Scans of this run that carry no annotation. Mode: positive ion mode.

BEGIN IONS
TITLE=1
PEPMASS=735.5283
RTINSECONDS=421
262.9066 15
372.8246 8
735.5251 999
END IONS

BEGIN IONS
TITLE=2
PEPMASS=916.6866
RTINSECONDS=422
104.0741 386
184.0495 176
200.9362 51
350.0302 51
510.3870 596
511.3925 246
548.5374 131
549.5400 53
572.3443 90
573.3411 49
898.6708 116
916.6837 999
END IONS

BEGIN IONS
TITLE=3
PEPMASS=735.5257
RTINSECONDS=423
735.5258 999
END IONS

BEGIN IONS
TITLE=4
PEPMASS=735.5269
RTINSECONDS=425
735.5259 999
END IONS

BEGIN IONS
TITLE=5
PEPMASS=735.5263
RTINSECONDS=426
84.9944 7
202.8963 8
226.9298 8
643.9951 7
735.5251 999
END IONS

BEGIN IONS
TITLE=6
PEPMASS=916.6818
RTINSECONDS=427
104.0753 311
184.0518 41
355.1728 39
372.8879 59
510.3870 505
511.3941 158
530.5286 46
548.5396 96
587.5393 115
898.6654 83
899.6811 54
916.6828 999
END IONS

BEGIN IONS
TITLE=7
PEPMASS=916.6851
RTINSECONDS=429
104.0743 374
184.0527 218
226.9320 55
356.8585 44
510.3905 448
511.3918 100
512.3883 46
544.8941 46
548.5413 137
572.3382 85
587.5453 57
632.8212 55
898.6710 74
916.6829 999
END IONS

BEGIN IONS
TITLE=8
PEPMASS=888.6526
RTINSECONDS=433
104.0734 452
158.9387 144
184.0502 348
185.0553 102
226.9336 217
482.3601 302
502.4890 91
510.3824 232
511.3874 106
520.5240 127
870.6461 145
871.6403 98
886.6236 84
888.6521 999
END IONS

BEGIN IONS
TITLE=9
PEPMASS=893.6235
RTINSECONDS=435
104.0767 15
158.9358 12
184.0481 29
226.9324 19
482.3582 12
483.3623 11
563.5110 11
889.6567 30
890.6596 25
893.6243 999
END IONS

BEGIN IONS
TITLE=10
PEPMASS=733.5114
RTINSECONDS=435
184.0511 25
262.9042 37
296.9072 26
427.2052 34
458.1617 23
733.5113 999
END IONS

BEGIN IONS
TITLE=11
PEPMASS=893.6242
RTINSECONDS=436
104.0740 8
140.0352 6
158.9423 7
226.9275 19
306.8992 8
510.3817 7
587.5478 10
889.6630 11
893.6220 999
END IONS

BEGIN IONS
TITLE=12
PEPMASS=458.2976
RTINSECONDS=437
194.9104 34
203.0980 40
234.1119 29
252.8753 27
262.9029 70
437.2597 30
455.2831 52
455.7901 34
458.2965 999
END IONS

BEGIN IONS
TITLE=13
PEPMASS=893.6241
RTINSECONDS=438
104.0747 7
226.9299 8
326.8867 6
511.3898 9
587.5336 6
889.6487 10
890.6443 9
893.6236 999
END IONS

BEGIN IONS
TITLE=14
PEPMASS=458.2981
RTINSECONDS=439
99.9531 31
140.0388 31
194.9180 29
254.8732 44
262.9049 60
296.8921 34
455.2948 39
455.7925 35
458.2984 999
END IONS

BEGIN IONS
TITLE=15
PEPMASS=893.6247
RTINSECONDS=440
104.0730 14
158.9369 10
226.9344 10
314.0205 8
422.8275 8
484.7528 9
550.8659 18
799.2350 9
889.6597 14
890.6724 12
893.6238 999
END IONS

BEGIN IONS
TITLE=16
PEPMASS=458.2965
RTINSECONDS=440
128.9245 84
194.9152 72
274.9020 98
324.8850 69
339.1783 53
391.1638 66
455.7915 102
458.2975 999
END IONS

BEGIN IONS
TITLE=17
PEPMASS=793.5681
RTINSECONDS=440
142.9083 7
226.9295 7
339.1772 8
452.8292 8
793.5686 999
END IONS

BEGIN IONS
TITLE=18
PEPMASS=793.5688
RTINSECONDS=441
420.9106 5
793.5677 999
END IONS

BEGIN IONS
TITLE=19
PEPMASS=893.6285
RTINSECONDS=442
81.0346 31
90.9421 32
216.9050 31
226.9340 77
352.9044 31
889.6492 59
890.6372 66
893.6255 999
END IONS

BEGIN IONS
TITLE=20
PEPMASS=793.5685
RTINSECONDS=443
793.5687 999
END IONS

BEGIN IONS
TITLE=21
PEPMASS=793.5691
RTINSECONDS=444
793.5692 999
END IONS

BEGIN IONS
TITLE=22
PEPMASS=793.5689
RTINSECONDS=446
158.9385 7
184.0505 7
226.9305 11
278.8936 6
304.8995 5
427.1988 6
450.8466 6
454.8203 5
793.5703 999
END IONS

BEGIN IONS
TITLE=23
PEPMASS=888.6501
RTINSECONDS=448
86.0595 78
104.0741 259
184.0526 197
482.3509 248
502.4960 79
510.3836 129
518.4853 74
520.5101 144
521.5043 104
553.2516 83
572.3421 79
587.5447 100
870.6311 90
888.6498 999
END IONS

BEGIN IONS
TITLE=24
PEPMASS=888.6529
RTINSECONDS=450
86.0609 82
104.0736 566
105.0774 134
184.0507 244
482.3539 353
483.3600 94
510.3921 226
511.3889 73
518.4828 88
520.5084 160
521.5010 74
587.5466 98
870.6420 93
888.6529 999
END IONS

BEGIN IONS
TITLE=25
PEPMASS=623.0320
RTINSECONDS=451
269.9203 47
289.9282 56
331.9408 90
351.9500 81
393.9621 209
413.9700 101
415.9659 121
455.9817 158
475.9901 194
477.9836 294
540.0040 842
541.0053 92
558.0150 278
623.0312 999
END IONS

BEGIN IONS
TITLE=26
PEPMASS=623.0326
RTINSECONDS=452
289.9302 48
331.9427 93
351.9507 70
393.9623 163
413.9700 129
415.9662 98
455.9812 148
457.9792 63
475.9886 162
477.9855 333
540.0037 790
541.0068 98
558.0127 233
623.0324 999
END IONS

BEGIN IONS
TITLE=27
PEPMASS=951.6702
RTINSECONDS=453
125.0277 27
226.9330 49
339.1830 37
355.1824 20
390.0256 21
855.4279 20
892.5515 20
951.6694 999
END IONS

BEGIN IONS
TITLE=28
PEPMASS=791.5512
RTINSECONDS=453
184.0530 67
226.9354 38
400.9302 54
791.5502 999
END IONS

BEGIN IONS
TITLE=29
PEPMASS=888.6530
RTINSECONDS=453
104.0747 529
184.0507 379
368.0346 57
482.3563 265
483.3592 82
510.3880 242
511.3875 86
519.4895 60
520.5008 102
554.7790 60
573.3607 58
870.6503 66
871.6537 66
888.6484 999
END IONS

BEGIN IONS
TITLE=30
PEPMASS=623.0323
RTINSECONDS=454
289.9297 63
331.9431 111
351.9503 68
393.9625 177
413.9693 145
415.9641 115
455.9846 195
457.9750 53
475.9879 174
477.9848 308
540.0031 956
541.0046 102
558.0132 324
623.0323 999
END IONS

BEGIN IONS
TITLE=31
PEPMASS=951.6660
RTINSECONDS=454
157.0993 11
390.0167 11
587.5353 14
951.6658 999
END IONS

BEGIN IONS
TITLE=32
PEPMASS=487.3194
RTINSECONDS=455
226.9292 39
242.8321 20
469.1888 20
485.1150 45
485.3427 27
487.3199 999
END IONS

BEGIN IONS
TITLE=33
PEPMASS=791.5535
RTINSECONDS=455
90.9425 41
262.8970 41
294.8830 42
789.3879 44
791.5534 999
END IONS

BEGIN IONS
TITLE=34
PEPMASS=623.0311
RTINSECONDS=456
269.9205 58
289.9278 50
331.9413 96
351.9497 78
393.9619 211
413.9694 113
415.9663 119
455.9820 164
475.9886 164
477.9841 356
540.0037 828
541.0051 123
558.0148 308
623.0312 999
END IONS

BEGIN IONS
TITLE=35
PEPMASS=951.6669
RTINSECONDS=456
200.9355 17
226.9348 20
390.0161 12
949.7228 13
951.6688 999
END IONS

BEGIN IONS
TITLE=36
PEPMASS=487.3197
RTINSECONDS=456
216.9040 20
228.2112 25
427.2001 19
485.1085 69
485.3370 33
487.3206 999
END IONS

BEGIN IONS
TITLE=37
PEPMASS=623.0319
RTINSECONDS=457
331.9416 107
351.9495 59
353.9448 49
393.9639 195
413.9700 139
415.9663 115
455.9803 154
457.9823 47
475.9893 207
477.9850 299
540.0038 806
541.0057 77
558.0141 291
623.0314 999
END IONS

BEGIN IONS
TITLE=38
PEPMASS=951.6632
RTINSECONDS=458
158.9395 18
226.9315 41
404.8425 18
951.6667 999
END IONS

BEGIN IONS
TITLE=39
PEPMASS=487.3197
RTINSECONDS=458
250.9137 37
264.9041 46
485.1150 86
487.3221 999
END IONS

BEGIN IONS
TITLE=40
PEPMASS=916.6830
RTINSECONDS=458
104.0741 391
184.0501 300
185.0530 44
226.9304 52
309.2649 77
368.0361 96
510.3882 605
511.3836 122
548.5504 66
587.5549 46
623.7721 45
851.6081 56
898.6614 69
916.6827 999
END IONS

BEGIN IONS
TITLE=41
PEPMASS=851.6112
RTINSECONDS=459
115.0785 7
158.9369 9
172.9930 6
200.9344 11
242.9224 7
336.9125 6
667.5995 21
668.6099 9
851.6121 999
END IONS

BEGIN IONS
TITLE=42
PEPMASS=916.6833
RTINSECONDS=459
104.0758 351
105.0779 41
184.0509 223
226.9326 57
492.3786 48
510.3876 519
511.3959 123
548.5352 77
549.5396 57
572.3502 177
573.3411 52
852.6133 40
898.6746 91
916.6834 999
END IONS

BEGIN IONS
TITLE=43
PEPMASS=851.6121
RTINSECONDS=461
667.6063 14
851.6132 999
END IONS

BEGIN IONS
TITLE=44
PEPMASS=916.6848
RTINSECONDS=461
104.0743 357
105.0769 55
184.0495 277
368.0413 45
492.3801 97
510.3911 527
511.3952 137
548.5362 73
549.5469 59
573.3583 59
851.6141 51
898.6739 61
899.6935 53
916.6845 999
END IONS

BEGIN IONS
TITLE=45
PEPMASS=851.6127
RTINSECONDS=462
331.2092 5
667.6071 8
851.6124 999
END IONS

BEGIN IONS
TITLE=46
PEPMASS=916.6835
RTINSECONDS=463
104.0745 596
184.0496 174
226.9335 81
438.1997 49
492.3828 56
510.3860 440
511.3947 218
548.5389 118
549.5344 51
572.3432 85
851.6099 124
898.6761 87
899.6773 76
916.6848 999
END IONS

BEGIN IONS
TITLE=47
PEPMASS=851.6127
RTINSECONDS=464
667.6180 13
668.6104 13
851.6125 999
END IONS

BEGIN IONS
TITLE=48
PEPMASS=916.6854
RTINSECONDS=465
104.0750 353
166.0396 47
184.0489 246
368.0370 46
492.3757 64
510.3871 395
511.3889 150
548.5428 128
572.3378 65
590.3486 61
853.6096 51
898.6759 112
899.6711 63
916.6811 999
END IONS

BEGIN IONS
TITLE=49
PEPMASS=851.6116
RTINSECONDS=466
117.0594 7
127.1179 8
158.9408 8
667.5948 30
668.6136 25
735.9556 7
849.6044 18
851.6124 999
END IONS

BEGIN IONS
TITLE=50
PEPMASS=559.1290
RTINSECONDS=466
559.0702 28
559.1296 999
559.4246 21
END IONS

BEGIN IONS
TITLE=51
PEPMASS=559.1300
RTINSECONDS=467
128.9235 9
168.9114 7
227.0197 6
301.0439 7
357.0557 11
559.1293 999
END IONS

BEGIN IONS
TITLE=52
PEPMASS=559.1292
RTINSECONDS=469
173.0287 5
216.9032 11
299.0444 7
311.2886 7
559.1296 999
END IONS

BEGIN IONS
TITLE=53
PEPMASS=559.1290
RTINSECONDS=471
128.9242 20
184.8657 23
200.9292 26
301.0576 23
436.1220 17
500.4716 18
559.1290 999
END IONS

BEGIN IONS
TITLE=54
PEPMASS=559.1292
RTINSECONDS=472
216.9046 31
226.9316 49
320.8003 28
559.1283 999
END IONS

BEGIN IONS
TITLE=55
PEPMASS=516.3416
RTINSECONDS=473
513.3315 18
516.3421 999
END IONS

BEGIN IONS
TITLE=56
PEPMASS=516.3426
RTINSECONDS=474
80.9099 28
157.0943 29
184.8678 27
185.9599 27
246.8411 34
281.0354 30
299.0475 33
495.8274 29
516.3414 999
END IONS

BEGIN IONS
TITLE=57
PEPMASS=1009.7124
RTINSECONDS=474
158.9367 38
226.9351 100
339.1813 62
471.3041 34
1009.7091 999
END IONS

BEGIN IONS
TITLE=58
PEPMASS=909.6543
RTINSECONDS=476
200.9288 20
390.0238 24
588.5541 14
851.5507 33
852.5616 35
909.6548 999
END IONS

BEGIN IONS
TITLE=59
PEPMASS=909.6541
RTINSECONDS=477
226.9352 7
432.8603 7
587.5446 6
792.6173 6
851.5535 13
852.5663 11
909.6555 999
END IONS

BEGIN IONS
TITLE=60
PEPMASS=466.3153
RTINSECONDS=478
194.9125 21
399.2063 17
463.3058 23
463.8061 18
466.3137 999
END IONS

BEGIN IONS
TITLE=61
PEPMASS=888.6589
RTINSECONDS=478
104.0749 515
115.0798 176
117.0609 133
173.1311 386
184.0515 269
200.9328 150
231.1750 126
482.3561 173
483.3557 170
502.4944 96
510.3867 453
511.3918 120
520.5032 189
888.6502 999
END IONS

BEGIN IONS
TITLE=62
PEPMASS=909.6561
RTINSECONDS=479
390.0262 6
851.5555 7
909.6563 999
END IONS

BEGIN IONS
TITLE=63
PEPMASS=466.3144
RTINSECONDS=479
128.9258 14
232.1139 16
262.9069 25
299.0448 20
325.2143 14
466.3154 999
END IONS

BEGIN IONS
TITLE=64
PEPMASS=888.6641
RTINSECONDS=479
104.0741 809
115.0816 435
117.0587 141
173.1293 999
174.1333 96
184.0488 473
368.0475 96
482.3575 442
510.3882 249
520.4970 126
572.3516 135
870.6566 133
871.6382 104
886.6204 103
END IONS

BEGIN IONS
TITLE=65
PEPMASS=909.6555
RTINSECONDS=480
851.5585 11
852.5596 6
909.6556 999
END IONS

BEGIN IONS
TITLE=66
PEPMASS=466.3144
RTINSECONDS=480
82.9079 14
184.8619 20
262.9063 29
330.8969 12
464.2741 12
464.3745 12
466.3143 999
END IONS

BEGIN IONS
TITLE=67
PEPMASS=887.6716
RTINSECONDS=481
104.0744 445
115.0820 374
117.0636 104
173.1300 999
184.0508 336
226.9365 104
482.3564 360
483.3607 239
510.3914 507
520.5092 273
521.5152 121
544.3215 118
870.6326 180
871.6368 200
END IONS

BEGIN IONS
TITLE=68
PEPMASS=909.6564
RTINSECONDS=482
445.2621 6
851.5612 9
909.6553 999
END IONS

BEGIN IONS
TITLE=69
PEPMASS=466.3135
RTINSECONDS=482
174.0682 22
184.8653 22
224.8667 22
262.9057 44
339.1882 29
341.1951 28
458.4998 21
466.3144 999
END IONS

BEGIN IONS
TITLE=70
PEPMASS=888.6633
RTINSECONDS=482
104.0752 551
115.0804 179
173.1290 454
184.0500 351
464.3509 105
482.3563 382
503.5002 77
510.3839 411
511.3955 125
520.5009 92
521.5196 90
701.6012 94
870.6334 76
888.6534 999
END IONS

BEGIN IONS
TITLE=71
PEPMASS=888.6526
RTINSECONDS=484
104.0739 424
173.1300 98
184.0503 155
200.9339 59
226.9328 102
368.0443 58
482.3605 368
483.3553 109
510.3815 148
520.4998 102
701.6193 59
870.6538 60
871.6427 72
888.6531 999
END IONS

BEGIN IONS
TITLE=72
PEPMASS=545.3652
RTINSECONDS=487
80.9119 23
184.8676 49
184.9275 21
252.8555 24
275.0196 19
294.8503 22
339.1805 24
354.9907 20
485.3175 19
545.3646 999
END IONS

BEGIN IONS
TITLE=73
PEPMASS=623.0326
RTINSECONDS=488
289.9284 80
331.9424 105
351.9551 70
393.9631 202
413.9701 118
415.9662 141
455.9820 192
457.9766 56
475.9882 166
477.9850 360
540.0037 924
541.0033 121
558.0162 317
623.0323 999
END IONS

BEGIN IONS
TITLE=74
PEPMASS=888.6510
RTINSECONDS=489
104.0741 321
154.9845 61
184.0527 174
200.9310 76
368.0366 101
482.3567 355
483.3593 70
510.3889 311
511.3928 82
520.5110 87
701.5930 77
870.6436 97
871.6531 75
888.6480 999
END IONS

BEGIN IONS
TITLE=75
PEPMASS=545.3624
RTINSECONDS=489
107.0526 18
184.8665 24
294.8561 21
295.8547 18
545.3657 999
END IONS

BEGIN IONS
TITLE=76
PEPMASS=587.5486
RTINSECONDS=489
284.7982 61
587.5474 999
END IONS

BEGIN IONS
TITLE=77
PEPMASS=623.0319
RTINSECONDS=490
287.9336 46
289.9276 55
331.9426 113
351.9483 73
393.9640 195
413.9701 138
415.9646 113
455.9833 111
475.9886 167
477.9850 302
540.0040 804
541.0060 104
558.0145 281
623.0316 999
END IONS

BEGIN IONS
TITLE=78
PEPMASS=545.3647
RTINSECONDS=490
545.1335 39
545.3610 999
545.8628 518
END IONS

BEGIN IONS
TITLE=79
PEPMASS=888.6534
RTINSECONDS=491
104.0743 630
158.9369 69
184.0509 204
350.0319 126
482.3588 320
483.3544 217
492.3781 129
502.5028 65
510.3882 218
511.3986 93
520.5065 106
701.6180 97
702.6309 78
888.6503 999
END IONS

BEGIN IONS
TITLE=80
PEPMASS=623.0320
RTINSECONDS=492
289.9282 75
331.9422 88
351.9500 73
393.9614 170
413.9682 117
415.9666 124
455.9807 158
475.9892 174
477.9845 277
478.9817 55
540.0042 929
541.0019 73
558.0137 256
623.0311 999
END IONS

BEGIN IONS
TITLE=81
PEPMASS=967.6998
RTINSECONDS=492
166.9923 18
226.9350 27
420.9001 22
967.6959 999
END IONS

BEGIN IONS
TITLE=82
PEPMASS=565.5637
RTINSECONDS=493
158.9381 78
184.8662 142
209.0611 102
226.9309 98
281.2806 188
282.2652 866
283.2675 229
284.2708 90
299.2901 153
309.3118 199
310.2993 999
311.3058 229
327.3265 128
346.7776 103
END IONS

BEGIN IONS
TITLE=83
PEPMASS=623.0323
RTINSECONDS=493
289.9297 82
331.9447 114
351.9520 53
393.9620 226
413.9692 147
415.9638 166
455.9825 185
457.9792 58
475.9886 216
477.9840 363
540.0030 998
541.0072 104
558.0138 267
623.0319 999
END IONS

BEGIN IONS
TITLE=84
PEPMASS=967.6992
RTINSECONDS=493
184.0486 5
226.9363 8
339.1819 8
385.2374 6
836.6531 7
967.6981 999
END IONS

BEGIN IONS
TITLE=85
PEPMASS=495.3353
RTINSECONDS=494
184.8650 11
226.9294 15
244.8232 10
336.1833 8
346.7732 13
463.5355 9
493.2154 12
495.3358 999
END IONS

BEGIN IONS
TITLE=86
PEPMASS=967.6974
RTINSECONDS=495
200.9275 7
226.9333 8
967.6984 999
END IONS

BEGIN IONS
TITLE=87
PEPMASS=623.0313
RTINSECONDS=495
289.9311 44
331.9437 68
351.9486 59
393.9635 178
413.9692 93
415.9641 112
455.9847 136
457.9775 42
475.9857 141
477.9846 240
540.0044 742
541.0056 110
558.0175 230
623.0326 999
END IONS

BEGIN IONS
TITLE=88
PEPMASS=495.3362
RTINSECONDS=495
90.9418 6
158.9368 10
184.8662 13
346.7723 8
495.3365 999
END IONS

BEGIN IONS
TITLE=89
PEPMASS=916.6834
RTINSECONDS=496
90.9432 65
104.0741 209
184.0495 298
185.0558 54
341.3001 47
492.3872 66
510.3885 534
511.3918 173
548.5496 70
549.5450 54
559.1454 50
572.3420 85
898.6689 101
916.6826 999
END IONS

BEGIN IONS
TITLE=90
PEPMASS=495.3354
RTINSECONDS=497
90.9423 7
184.8685 10
314.8277 5
346.7731 9
495.3356 999
END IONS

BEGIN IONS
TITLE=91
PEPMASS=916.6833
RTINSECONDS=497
104.0745 415
184.0509 190
226.9349 43
368.0365 41
492.3734 104
510.3867 579
511.3916 144
548.5322 66
572.3464 113
590.3547 63
898.6609 136
899.6749 41
900.6785 41
916.6861 999
END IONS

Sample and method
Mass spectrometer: maXis
Sample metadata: method: C18 reverse phase, ESI positive, maXis; run type: blank
Study: Sarcophyton coral samples from Palau
